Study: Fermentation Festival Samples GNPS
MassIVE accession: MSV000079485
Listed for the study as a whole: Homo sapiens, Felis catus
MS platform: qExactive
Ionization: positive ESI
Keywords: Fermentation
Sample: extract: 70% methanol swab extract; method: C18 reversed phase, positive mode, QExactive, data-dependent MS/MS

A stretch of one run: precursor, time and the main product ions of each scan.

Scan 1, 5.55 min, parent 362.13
over 50%: m/z 105.034, 163.075
15 to 50%: m/z 164.079, 165.081
up to 15%: m/z 106.037, 107.039, 179.001, 197.012, 215.022, 295.085, 301.038, 319.049

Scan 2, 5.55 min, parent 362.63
over 50%: m/z 105.034, 163.075
15 to 50%: m/z 106.037, 164.079, 165.081
up to 15%: m/z 107.040, 179.001, 197.012, 215.022, 295.085, 301.038, 319.048

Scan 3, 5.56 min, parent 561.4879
over 50%: m/z 561.487
15 to 50%: m/z 109.101, 119.086, 121.101, 123.117, 133.101, 135.117, 137.132, 159.117, 173.132, 195.138, 293.247, 307.263, 319.262, 321.278, 405.372, 413.338, 419.388, 431.397, 433.403, 449.362, 525.466, 543.476
up to 15%: m/z 107.086, 149.132, 151.148, 279.232, 335.294

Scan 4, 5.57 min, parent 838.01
over 50%: m/z 838.000
up to 15%: m/z 133.086, 149.097, 774.418, 794.459

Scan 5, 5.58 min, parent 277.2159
over 50%: m/z 105.070, 107.086, 133.101, 147.117, 151.112, 277.216
15 to 50%: m/z 109.065, 109.101, 119.086, 121.101, 123.117, 125.096, 135.117, 149.132, 161.132, 163.148, 165.128, 171.116, 175.148, 231.210, 259.241
up to 15%: m/z 111.081, 117.070, 179.143, 213.080, 241.195, 249.221, 259.206

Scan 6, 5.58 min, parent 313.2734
over 50%: m/z 107.086, 109.101, 113.060, 119.086, 121.101, 133.101, 135.117, 295.262
15 to 50%: m/z 105.070, 111.081, 111.117, 123.081, 123.117, 137.096, 137.132, 139.075, 141.128, 147.117, 149.132, 161.132, 175.148, 219.210, 231.210, 249.221, 253.194, 259.242, 277.216, 277.252

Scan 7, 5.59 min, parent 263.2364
over 50%: m/z 109.101, 245.226, 263.237
15 to 50%: m/z 107.086, 119.086, 121.101, 123.117, 133.101, 135.117, 147.117, 149.132, 161.132, 163.148, 165.164, 175.148
up to 15%: m/z 105.070, 113.096, 137.132, 151.112, 151.148, 177.164, 179.179, 189.164, 199.064, 203.179, 217.075, 217.195, 219.210

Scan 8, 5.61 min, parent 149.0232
over 50%: m/z 149.023
15 to 50%: m/z 105.034, 121.029
up to 15%: m/z 111.044

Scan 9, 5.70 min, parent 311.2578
over 50%: m/z 109.102, 121.101, 135.117
15 to 50%: m/z 107.086, 123.117, 149.132
up to 15%: m/z 111.081, 111.117, 125.096, 137.133, 151.148, 163.148, 251.236

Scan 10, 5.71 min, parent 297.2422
over 50%: m/z 109.101
15 to 50%: m/z 107.086, 121.101, 123.117, 135.117, 169.122, 279.232
up to 15%: m/z 113.096, 119.086, 125.096, 127.112, 131.086, 133.101, 137.132, 141.127, 145.101, 147.117, 149.132, 155.107, 161.132, 163.148, 167.143, 173.132, 187.148, 233.227, 251.237, 261.221, 297.241

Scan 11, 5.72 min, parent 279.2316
over 50%: m/z 109.101, 169.122
15 to 50%: m/z 107.086, 121.101, 123.117, 135.117, 149.023, 279.232
up to 15%: m/z 105.070, 119.086, 125.096, 127.112, 131.085, 133.101, 137.132, 145.101, 147.117, 149.096, 149.132, 153.127, 159.117, 161.133, 163.112, 163.148, 173.132, 187.148, 243.211, 261.221

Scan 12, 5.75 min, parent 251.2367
over 50%: m/z 155.143, 251.237
15 to 50%: m/z 109.101, 121.101, 127.112, 135.117, 169.159
up to 15%: m/z 107.086, 111.117, 123.117, 125.096, 137.132, 139.112, 149.132, 151.148, 153.127, 167.143, 181.158, 183.174, 186.110, 233.226

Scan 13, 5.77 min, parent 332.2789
over 50%: m/z 149.060
15 to 50%: m/z 109.101
up to 15%: m/z 105.034, 105.070, 107.086, 111.081, 111.117, 119.086, 121.101, 123.081, 123.117, 125.096, 125.132, 133.101, 135.117, 137.096, 139.112, 147.117, 149.132, 151.111, 161.132, 163.148, 175.148, 179.142, 245.226, 263.237

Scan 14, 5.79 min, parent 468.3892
over 50%: m/z 133.086
15 to 50%: m/z 177.112
up to 15%: m/z 111.117, 113.133, 117.091, 151.097, 169.195, 195.123, 239.148, 283.175, 404.323, 432.319, 447.347

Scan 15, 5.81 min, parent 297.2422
over 50%: m/z 153.127, 183.138
15 to 50%: m/z 107.086, 109.102, 121.101, 135.117, 169.159, 251.237, 279.232
up to 15%: m/z 111.080, 119.086, 123.117, 131.085, 135.080, 137.132, 141.128, 145.101, 149.096, 149.133, 151.148, 163.112, 163.148, 173.132, 181.158, 219.210, 233.226, 243.210, 261.221

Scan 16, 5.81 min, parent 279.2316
over 50%: m/z 121.101, 135.117, 153.127
15 to 50%: m/z 107.086, 109.101, 123.117, 149.132, 279.232
up to 15%: m/z 105.070, 111.081, 119.086, 131.086, 133.101, 135.081, 137.132, 145.101, 149.096, 159.117, 163.111, 163.148, 173.132, 181.158, 183.138, 219.210, 233.226, 243.210, 251.236, 261.220

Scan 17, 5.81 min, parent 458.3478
over 50%: m/z 121.065, 133.086, 165.091
15 to 50%: m/z 209.117, 247.205, 291.231, 315.180
up to 15%: m/z 103.054, 109.101, 119.086, 121.101, 135.080, 135.117, 147.081, 149.096, 163.112, 177.112, 227.128, 271.155, 447.343

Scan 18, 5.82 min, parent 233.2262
over 50%: m/z 121.101, 135.117, 233.226
15 to 50%: m/z 107.086, 109.102, 149.132
up to 15%: m/z 123.117, 137.132, 151.148, 163.148, 165.163, 177.164, 191.180

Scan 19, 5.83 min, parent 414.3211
over 50%: m/z 121.065, 165.091
15 to 50%: m/z 133.086, 209.117, 271.154
up to 15%: m/z 109.101, 119.086, 147.080, 177.112, 183.101, 227.127, 247.205, 291.232

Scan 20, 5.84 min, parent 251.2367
over 50%: m/z 121.101, 251.237
15 to 50%: m/z 107.086, 109.101, 123.117, 135.117, 137.132, 149.133, 153.127, 169.159, 233.226
up to 15%: m/z 111.081, 111.117, 113.096, 125.096, 133.101, 139.112, 141.126, 151.148, 155.143, 163.148, 177.163, 181.159, 183.174, 187.112, 191.180, 230.153, 233.153

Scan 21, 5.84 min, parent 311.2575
over 50%: m/z 109.101, 121.101, 135.117
15 to 50%: m/z 107.086, 123.117, 137.132, 149.132, 311.255
up to 15%: m/z 105.071, 111.081, 111.117, 113.060, 151.148, 153.091, 163.148, 177.164, 195.138, 233.225, 251.237

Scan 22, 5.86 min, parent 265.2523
over 50%: m/z 109.101, 121.101, 135.117, 247.242, 265.252
15 to 50%: m/z 107.086, 111.117, 123.117, 149.132, 163.148, 177.164
up to 15%: m/z 111.081, 113.096, 125.097, 125.133, 127.112, 137.132, 139.111, 151.148, 153.127, 165.164, 167.143, 179.179, 191.179, 205.194

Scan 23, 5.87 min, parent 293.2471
over 50%: m/z 109.101
15 to 50%: m/z 107.086, 113.060, 121.101, 123.117, 135.117, 151.112
up to 15%: m/z 105.070, 119.086, 123.080, 131.085, 133.101, 137.132, 145.101, 147.117, 149.096, 149.132, 151.148, 153.091, 163.112, 163.148, 165.128, 177.127, 177.163, 223.133, 233.226, 275.200, 293.247

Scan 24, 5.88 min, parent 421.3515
over 50%: m/z 133.086
up to 15%: m/z 111.117, 113.132, 117.091, 151.096, 177.112, 180.990, 195.123, 239.148

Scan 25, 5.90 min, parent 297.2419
over 50%: m/z 107.086, 121.101, 135.117
15 to 50%: m/z 109.101, 123.117, 149.132, 167.143, 233.226
up to 15%: m/z 101.060, 111.081, 111.117, 137.132, 139.076, 147.117, 149.096, 151.148, 153.090, 159.117, 161.132, 163.148, 165.164, 173.133, 177.164, 183.138, 243.210, 251.237, 261.222, 279.231

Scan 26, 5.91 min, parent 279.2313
over 50%: m/z 107.086, 121.101, 135.117
15 to 50%: m/z 109.101, 123.117, 137.132, 149.023, 149.132, 233.226
up to 15%: m/z 111.081, 111.117, 119.086, 131.086, 133.101, 145.101, 151.148, 153.127, 161.132, 163.112, 163.148, 167.143, 169.122, 173.132, 177.164, 243.210, 261.222, 261.257, 279.231

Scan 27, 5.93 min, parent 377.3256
over 50%: m/z 133.086
15 to 50%: m/z 195.122
up to 15%: m/z 107.070, 111.117, 151.096, 177.112

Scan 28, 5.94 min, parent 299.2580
over 50%: m/z 109.101, 111.117, 123.117
15 to 50%: m/z 107.086, 119.086, 121.101, 133.101, 135.117, 137.132, 147.117, 149.132, 151.148, 161.132, 163.148, 165.164, 175.148, 189.164, 235.241, 245.226, 263.237
up to 15%: m/z 105.070, 113.096, 125.096, 125.132, 151.111, 165.127, 179.143, 253.252

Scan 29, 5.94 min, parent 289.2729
over 50%: m/z 107.071
15 to 50%: m/z 239.118
up to 15%: m/z 228.115, 230.111

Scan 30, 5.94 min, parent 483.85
over 50%: m/z 133.086
15 to 50%: m/z 134.089, 177.112
up to 15%: m/z 102.068, 109.101, 111.117, 113.133, 117.091, 124.081, 125.096, 131.070, 178.116, 240.153, 283.175, 284.178

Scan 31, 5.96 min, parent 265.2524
over 50%: m/z 109.101, 121.101, 135.117, 247.242, 265.252
15 to 50%: m/z 107.086, 111.081, 111.117, 123.117, 149.132, 163.148, 165.164, 177.163, 247.169
up to 15%: m/z 105.070, 113.096, 125.096, 125.133, 137.133, 139.112, 145.101, 151.148, 161.133, 191.179, 205.194, 209.132, 219.174, 223.148

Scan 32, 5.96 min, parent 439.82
over 50%: m/z 133.086
15 to 50%: m/z 134.089, 177.112
up to 15%: m/z 102.068, 111.117, 117.091, 124.081, 131.070, 146.094, 151.096, 178.115, 195.122, 239.149, 240.152

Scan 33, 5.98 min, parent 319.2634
over 50%: m/z 113.060
15 to 50%: m/z 121.101, 133.101, 245.226
up to 15%: m/z 105.070, 107.086, 109.101, 117.070, 119.086, 123.117, 131.085, 133.086, 135.117, 145.101, 147.117, 149.132, 159.117, 161.132, 163.148, 171.116, 173.132, 175.148, 197.153, 219.210, 243.211, 283.242, 301.252, 319.260

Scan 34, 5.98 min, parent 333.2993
over 50%: m/z 133.086, 151.096
up to 15%: m/z 107.071, 111.117, 113.132

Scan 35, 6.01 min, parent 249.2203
over 50%: m/z 105.070, 109.101, 119.086, 121.101, 133.101, 249.221
15 to 50%: m/z 107.086, 109.065, 123.081, 123.117, 135.117, 137.096, 147.117, 161.133, 208.140, 231.210
up to 15%: m/z 111.081, 111.117, 126.044, 137.132, 149.132, 151.112, 161.096, 175.148, 189.164, 203.179, 217.145, 233.069

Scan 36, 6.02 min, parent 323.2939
over 50%: m/z 109.101, 121.101, 135.117
15 to 50%: m/z 105.070, 107.086, 111.117, 113.060, 119.086, 123.117, 133.101, 137.132, 147.117, 149.132, 161.132, 175.148, 287.273, 305.283, 323.294
up to 15%: m/z 101.060, 111.081, 137.096, 151.148, 163.148, 165.163, 177.164, 189.163, 191.179, 205.195

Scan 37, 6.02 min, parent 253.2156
over 50%: m/z 109.101, 123.117, 133.101
15 to 50%: m/z 105.070, 107.086, 111.117, 119.086, 121.101, 123.081, 135.117, 137.096, 137.132, 141.127, 147.117, 161.133, 217.194
up to 15%: m/z 109.065, 111.081, 127.075, 149.133, 151.112, 151.148, 161.065, 165.128, 169.159, 175.148, 193.195, 235.205

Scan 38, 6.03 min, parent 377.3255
over 50%: m/z 133.086
15 to 50%: m/z 151.096, 195.123
up to 15%: m/z 107.070, 111.117, 177.112

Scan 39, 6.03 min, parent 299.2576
over 50%: m/z 123.117, 141.127
15 to 50%: m/z 107.086, 109.101, 111.117, 119.086, 121.101, 133.101, 147.117, 161.132, 245.226, 253.252
up to 15%: m/z 105.070, 125.132, 135.117, 137.096, 137.132, 149.132, 151.112, 151.148, 163.148, 165.127, 169.159, 175.148, 189.164, 235.241, 263.237, 281.247

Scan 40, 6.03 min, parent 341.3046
over 50%: m/z 107.086, 109.101, 121.101, 135.117
15 to 50%: m/z 105.070, 111.117, 113.060, 119.086, 123.117, 133.101, 137.133, 147.117, 149.132, 161.132, 287.272, 323.294
up to 15%: m/z 101.060, 111.081, 151.148, 163.148, 165.164, 175.148, 177.163, 189.163, 191.180, 205.195, 299.277, 305.283

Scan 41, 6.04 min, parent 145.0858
over 50%: m/z 121.966
15 to 50%: m/z 103.956, 122.020
up to 15%: m/z 117.070

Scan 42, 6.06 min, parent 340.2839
over 50%: m/z 298.274, 340.284
15 to 50%: m/z 263.236, 280.263
up to 15%: m/z 109.101, 111.117, 114.128, 119.086, 121.101, 123.117, 133.101, 135.117, 137.096, 142.159, 147.117, 149.132, 151.112, 154.122, 161.132, 163.148, 165.127, 172.133, 175.148, 179.143, 200.164, 245.226, 318.205, 322.273

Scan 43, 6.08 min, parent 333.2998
over 50%: m/z 133.086, 151.096
15 to 50%: m/z 107.071

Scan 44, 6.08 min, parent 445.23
over 50%: m/z 315.096, 389.169, 445.232
15 to 50%: m/z 179.068, 259.034, 333.107, 343.164
up to 15%: m/z 177.028, 202.971, 231.039, 233.091, 241.023, 277.044, 287.101, 289.117, 345.179, 371.159

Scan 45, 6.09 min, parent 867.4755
over 50%: m/z 445.232
15 to 50%: m/z 315.096, 389.169
up to 15%: m/z 179.068, 259.034, 333.107, 343.164, 371.159

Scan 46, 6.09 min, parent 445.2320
over 50%: m/z 259.034, 315.096, 316.100, 390.173
15 to 50%: m/z 179.068, 180.071, 260.037, 333.107, 334.110, 344.167, 372.162, 389.169
up to 15%: m/z 177.029, 178.032, 202.971, 231.039, 233.090, 277.044, 278.048, 287.101, 288.105, 290.121, 343.164, 345.180, 346.183, 367.083, 371.159

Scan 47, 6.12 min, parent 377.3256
over 50%: m/z 133.086
15 to 50%: m/z 151.096, 195.122
up to 15%: m/z 107.071, 111.117, 177.112

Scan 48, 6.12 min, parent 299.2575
over 50%: m/z 109.101, 111.117, 121.101, 123.117, 133.101, 147.117, 161.132, 245.226
15 to 50%: m/z 105.070, 107.086, 119.086, 135.117, 137.096, 137.133, 141.127, 149.132, 151.112, 155.143, 163.148, 165.127, 165.163, 175.148, 179.143, 189.164, 193.158, 263.236
up to 15%: m/z 125.132, 153.127

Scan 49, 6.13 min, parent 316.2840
over 50%: m/z 109.101, 111.117, 121.101, 133.101, 147.117, 245.226
15 to 50%: m/z 105.070, 107.086, 119.086, 123.117, 135.117, 137.096, 137.132, 139.111, 149.132, 151.112, 155.106, 161.132, 163.148, 165.127, 173.117, 175.148, 179.143, 189.164, 263.236
up to 15%: m/z 111.081, 151.148, 165.163

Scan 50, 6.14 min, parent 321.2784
over 50%: m/z 107.086, 109.101, 113.060, 121.101, 135.117
15 to 50%: m/z 105.070, 119.086, 123.117, 131.085, 133.101, 145.101, 147.117, 149.132, 159.117, 161.133, 321.278
up to 15%: m/z 111.117, 117.070, 123.081, 137.132, 151.148, 163.148, 173.133, 175.148, 177.164, 187.148, 285.258, 303.267

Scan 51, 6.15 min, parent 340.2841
over 50%: m/z 298.273
15 to 50%: m/z 280.263, 340.283
up to 15%: m/z 109.102, 111.117, 121.102, 123.117, 133.101, 142.159, 147.117, 161.132, 172.133, 245.226, 263.236, 322.274
